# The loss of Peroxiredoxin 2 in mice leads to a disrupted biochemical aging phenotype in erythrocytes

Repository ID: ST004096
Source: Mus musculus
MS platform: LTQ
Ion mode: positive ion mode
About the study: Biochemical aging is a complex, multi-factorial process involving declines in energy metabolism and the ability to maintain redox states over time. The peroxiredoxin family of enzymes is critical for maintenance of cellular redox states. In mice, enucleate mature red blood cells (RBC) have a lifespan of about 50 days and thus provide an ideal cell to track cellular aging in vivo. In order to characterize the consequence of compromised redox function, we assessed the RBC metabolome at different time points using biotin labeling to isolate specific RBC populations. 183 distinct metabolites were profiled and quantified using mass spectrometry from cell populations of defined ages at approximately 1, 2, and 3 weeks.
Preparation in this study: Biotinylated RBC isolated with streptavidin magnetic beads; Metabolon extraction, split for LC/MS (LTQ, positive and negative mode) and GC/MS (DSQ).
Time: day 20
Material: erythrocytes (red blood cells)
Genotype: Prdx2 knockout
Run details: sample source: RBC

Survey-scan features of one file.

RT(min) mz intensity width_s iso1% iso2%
5.19 384.2 2.5e5 2 - -
5.19 336.3 1.7e5 3 - -
5.19 389.3 1.7e5 3 - -
5.19 382.2 9.7e4 3 - -
5.19 368.3 9.3e4 2 - -
5.20 324.4 3.2e7 1 21 3
5.20 647.0 5.9e6 1 35 -
5.20 323.6 3.8e6 1 - -
5.20 346.3 2.8e6 1 25 -
5.20 669.3 1.9e6 1 39 12
5.20 746.3 1.8e6 1 56 15
5.20 377.5 4.9e5 2 - -
5.20 322.5 3.8e5 2 - -
5.20 645.2 2.1e5 1 - -
5.20 383.1 1.8e5 3 - -
5.20 376.5 1.4e5 2 - -
5.20 768.5 1.1e5 2 - -
5.20 650.0 9.4e4 2 - -
5.20 341.0 4.1e5 2 16 -
5.20 778.2 3.1e5 3 65 24
5.20 340.3 2.0e5 2 - -
5.20 345.4 2.0e5 2 - -
5.20 378.2 1.5e5 2 41 -
5.20 321.4 1.3e5 1 - -
5.20 739.7 1.1e5 2 - -
5.21 375.3 3.2e5 2 - -
5.21 417.4 2.6e5 2 - -
5.21 740.4 1.3e5 3 - -
5.21 826.6 1.0e5 4 - -
5.21 804.8 9.2e4 4 - -
5.22 276.1 1.8e5 2 30 -
5.22 760.4 2.5e5 2 38 -
5.22 394.5 1.5e5 6 - -
5.23 278.1 1.8e5 2 - -
5.23 660.3 1.1e5 2 33 -
5.24 367.3 1.2e5 2 - -
5.24 260.1 3.9e5 2 21 -
5.24 297.2 1.8e5 2 - -
5.24 243.2 1.7e5 2 - -
5.24 259.4 1.4e5 3 - -
